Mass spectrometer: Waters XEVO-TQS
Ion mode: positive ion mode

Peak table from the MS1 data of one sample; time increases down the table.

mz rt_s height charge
68.641 302 3.1e7 -
68.578 302 3.0e7 -
69.334 302 3.0e7 -
458.986 304 7.7e6 -
459.617 304 7.6e6 -
321.152 304 6.0e6 -
376.741 304 6.0e6 -
209.022 306 1.0e7 -
324.366 306 5.8e6 -
459.050 308 7.0e6 -
377.371 308 5.5e6 -
320.900 308 5.3e6 -
459.113 310 7.8e6 -
459.680 310 7.4e6 -
487.220 310 5.5e6 -
459.428 312 7.8e6 -
215.199 314 4.0e7 -
215.136 314 3.9e7 -
215.073 314 3.7e7 -
215.262 314 3.6e7 -
215.010 314 3.4e7 -
214.884 314 3.3e7 -
214.821 314 3.3e7 -
215.325 314 3.2e7 -
214.947 314 3.1e7 -
214.758 314 3.0e7 -
215.389 314 2.9e7 -
214.695 314 2.7e7 -
214.632 314 2.6e7 -
486.842 314 8.1e6 -
459.239 314 7.7e6 2
485.960 314 7.6e6 -
459.176 314 7.6e6 -
305.836 314 4.5e6 -
209.085 316 7.4e6 -
459.491 316 7.3e6 -
150.527 316 4.6e6 -
208.833 318 8.5e6 -
486.968 318 5.7e6 -
487.157 318 5.3e6 2
281.696 320 2.5e7 -
172.463 320 1.1e7 -
283.398 320 6.6e6 -
487.031 320 6.1e6 2
228.940 320 5.0e6 -
326.698 320 4.4e6 -
172.967 322 4.2e7 2
173.093 322 4.1e7 -
173.219 322 3.9e7 -
173.030 322 3.8e7 -
172.841 322 3.7e7 -
172.904 322 3.7e7 -
173.156 322 3.7e7 -
172.715 322 3.6e7 -
172.778 322 3.6e7 -
173.282 322 3.4e7 -
173.345 322 3.1e7 -
172.652 322 3.0e7 -
172.589 322 2.9e7 -
172.526 322 2.4e7 -
173.409 322 1.9e7 -
487.409 322 5.7e6 -
229.129 322 5.6e6 -
228.877 322 5.4e6 -
487.094 322 5.2e6 -
327.013 322 4.7e6 -
326.950 322 4.6e6 -
487.724 322 4.6e6 -
201.332 324 4.8e7 2
201.206 324 4.7e7 -
201.269 324 4.7e7 -
201.143 324 4.6e7 -
201.017 324 4.6e7 2
201.080 324 4.5e7 2
200.891 324 4.5e7 -
200.828 324 4.3e7 -
200.765 324 4.1e7 -
201.395 324 3.5e7 -
200.639 324 3.1e7 -
200.576 324 2.5e7 -
459.365 324 8.2e6 -
202.089 324 7.6e6 -
200.513 324 7.6e6 -
202.278 324 7.3e6 -
202.026 324 6.7e6 -
202.215 324 6.4e6 -
240.412 324 6.1e6 -
202.152 324 5.8e6 -
201.711 324 5.7e6 -
201.774 324 4.8e6 -
485.897 324 4.5e6 -
327.329 324 4.0e6 -
200.954 326 4.7e7 -
113.020 326 4.5e7 -
112.894 326 4.5e7 -
112.957 326 4.4e7 -
113.272 326 4.4e7 -
113.083 326 4.3e7 -
113.209 326 4.2e7 -
113.146 326 4.2e7 -
